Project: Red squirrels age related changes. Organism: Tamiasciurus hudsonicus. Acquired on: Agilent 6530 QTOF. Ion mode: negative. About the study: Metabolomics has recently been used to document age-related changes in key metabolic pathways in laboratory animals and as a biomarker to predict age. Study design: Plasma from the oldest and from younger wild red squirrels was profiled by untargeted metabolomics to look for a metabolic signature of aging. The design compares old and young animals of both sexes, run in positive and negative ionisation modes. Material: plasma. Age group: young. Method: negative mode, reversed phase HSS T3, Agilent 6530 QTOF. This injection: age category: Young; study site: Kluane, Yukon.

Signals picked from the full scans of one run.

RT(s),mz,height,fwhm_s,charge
63,306.055,1.4e3,5,-
63,248.978,3.6e3,5,-
63,310.969,2.2e3,5,-
63,172.023,1.2e3,4,-
64,216.044,1.9e3,8,-
64,282.042,1.2e3,4,-
64,160.842,4.2e3,17,-
64,213.889,4.1e3,13,1
64,248.981,3.6e3,6,-
65,162.838,3.9e3,18,-
65,247.043,2.6e3,6,-
65,202.047,2.1e3,5,-
65,238.030,2.1e3,5,-
65,164.836,1.3e3,6,-
66,101.024,4.2e3,5,-
66,150.931,1.6e3,5,-
66,178.994,1.2e3,5,-
66,171.009,6.0e3,5,-
66,125.020,3.6e3,5,-
66,57.035,2.0e3,5,-
66,193.067,1.3e3,9,-
66,152.927,1.2e3,3,-
67,118.942,1.8e3,6,-
67,264.070,1.6e3,4,-
68,197.807,5.6e3,11,-
68,113.021,2.5e3,8,-
68,238.032,2.1e3,4,-
68,365.042,1.3e3,5,-
69,195.810,4.7e3,11,-
69,199.804,2.9e3,11,-
69,131.035,1.7e3,8,-
70,229.033,3.1e3,4,-
70,236.969,2.8e3,5,-
70,185.007,2.7e3,5,-
71,174.976,4.8e3,5,-
71,277.859,2.6e3,6,-
71,279.856,2.3e3,5,-
71,257.819,2.2e3,15,-
71,257.030,1.8e3,3,-
71,176.976,1.6e3,4,-
71,361.088,1.2e3,5,-
72,137.035,2.5e3,6,-
72,173.052,1.4e3,7,-
73,164.012,2.3e3,6,-
73,255.822,2.1e3,15,-
73,331.087,1.3e3,7,-
73,185.994,5.2e3,7,-
73,196.022,3.8e3,6,1
73,288.878,3.7e3,5,1
73,240.047,3.5e3,4,-
73,396.114,3.4e3,5,-
73,247.984,3.1e3,7,-
73,208.994,2.5e3,2,-
73,308.097,2.1e3,8,-
73,257.076,2.0e3,4,-
73,292.873,1.5e3,5,-
73,418.097,1.4e3,6,-
73,411.071,1.2e3,9,-
74,268.070,4.0e3,5,-
74,187.991,2.6e3,6,-
74,269.081,2.2e3,6,-
75,288.120,2.3e3,5,-
75,282.042,1.5e3,4,-
75,71.014,1.3e3,6,-
75,164.947,1.9e3,14,-
75,231.097,1.2e3,14,-
76,193.017,2.1e3,7,-
77,205.037,2.1e3,8,-
77,118.942,1.6e3,8,-
77,263.863,1.4e3,8,-
77,171.040,3.9e3,6,-
77,160.061,2.6e3,6,-
77,155.014,2.3e3,9,-
77,158.081,1.5e3,10,-
77,261.866,1.3e3,7,-
77,219.015,1.2e3,4,-
78,137.055,2.2e3,5,-
78,187.006,1.6e3,8,-
78,125.021,3.6e3,7,-
78,57.035,2.0e3,6,-
78,395.095,1.5e3,6,-
79,111.019,3.2e3,6,-
79,202.048,2.4e3,6,-
79,139.000,1.8e3,6,-
79,73.030,6.0e3,6,-
79,159.030,2.2e3,9,-
80,342.055,2.2e3,5,-
80,176.976,1.4e3,5,-
80,263.047,1.4e3,4,-
80,238.025,6.4e3,6,1
80,188.056,5.2e3,5,-
80,174.977,4.3e3,4,-
80,306.055,3.7e3,8,1
80,425.136,3.1e3,5,-
80,300.017,2.4e3,7,-
80,257.028,2.3e3,5,-
80,441.082,2.1e3,6,-
80,218.043,1.6e3,7,-
80,316.039,1.2e3,3,-
81,216.043,4.0e3,7,-
81,320.074,3.0e3,4,-
81,185.009,2.6e3,6,-
81,229.031,2.1e3,8,-
81,470.129,2.0e3,5,-
81,405.109,1.8e3,5,-
81,175.022,1.4e3,5,-
81,385.100,2.3e3,5,1
81,407.083,2.2e3,5,-
82,164.946,1.5e3,16,-
82,140.986,1.3e3,15,-
82,136.992,4.2e3,6,-
82,230.996,2.4e3,6,-
82,207.049,1.4e3,15,-
83,511.144,4.8e3,5,1
83,341.030,4.5e3,6,-
83,311.050,3.5e3,6,1
83,282.079,2.3e3,5,-
84,379.086,2.8e3,7,-
84,374.153,2.1e3,4,-
85,357.098,2.2e3,20,-
85,348.109,1.7e3,5,-
86,147.029,3.6e3,7,-
86,297.059,2.5e3,4,-
86,230.072,2.3e3,11,-
86,283.102,3.9e3,12,-
86,297.057,2.1e3,11,-
86,197.807,1.2e3,28,-
87,393.102,7.1e3,12,1
87,222.989,4.1e3,11,1
87,162.996,3.5e3,11,-
87,265.048,2.0e3,2,-
87,291.039,1.3e3,4,-
87,273.070,1.2e3,7,-
88,227.076,2.7e3,6,-
88,130.051,5.0e3,10,-
88,327.030,2.6e3,13,-
88,233.003,1.3e3,9,-
89,287.052,1.3e3,8,-
89,219.007,1.9e3,13,-
89,99.045,1.2e3,9,-
90,164.836,3.2e3,64,-
90,188.004,1.4e3,9,-
91,204.085,1.3e3,13,-
91,197.025,1.2e3,10,-
91,188.045,2.0e3,6,-
91,283.157,1.7e3,5,-
91,292.101,1.6e3,8,-
91,576.282,1.5e3,5,1
92,547.329,2.5e3,9,1
92,418.139,1.9e3,5,-
92,291.042,1.4e3,8,-
92,324.103,1.4e3,11,-
92,172.045,1.2e3,5,-
92,389.187,6.5e3,5,1
92,256.116,6.0e3,10,-
92,73.030,4.6e3,5,-
92,231.049,4.2e3,9,-
92,266.063,3.7e3,10,-
92,257.957,2.5e3,13,-
92,290.930,1.9e3,11,-
92,310.149,1.8e3,10,-
92,967.004,1.7e3,142,-
92,318.075,1.7e3,10,-
92,163.050,1.4e3,9,-
92,154.918,1.4e3,33,-
92,333.052,1.3e3,5,-
93,139.016,2.6e3,11,-
93,199.027,1.7e3,12,-
93,292.927,1.4e3,13,-
93,255.960,3.9e3,12,-
93,239.019,2.2e3,12,-
93,143.035,1.3e3,8,-
94,115.040,2.1e3,6,-
94,133.049,2.0e3,9,-
94,163.055,1.6e3,7,-
94,174.077,4.0e3,9,-
96,177.040,1.9e3,5,-
96,165.037,2.5e3,11,-
96,226.074,2.1e3,6,-
96,351.145,1.6e3,5,-
96,177.072,1.3e3,3,-
96,190.046,1.3e3,4,-
97,420.149,1.9e3,7,-
97,242.098,1.2e3,5,-
97,188.047,3.3e3,7,-
97,462.241,2.4e3,4,1
97,351.077,1.9e3,9,-
97,260.044,1.5e3,7,-
97,162.997,1.4e3,4,-
98,147.065,6.8e3,7,-
98,217.031,4.9e3,15,-
98,283.161,2.8e3,6,1
98,151.009,1.8e3,7,-
98,377.150,1.7e3,5,-
98,265.989,1.5e3,11,-
98,361.105,1.3e3,11,-
98,145.052,2.5e3,8,-
98,177.076,1.2e3,3,-
102,244.042,1.3e3,3,-
103,187.027,2.3e3,11,-
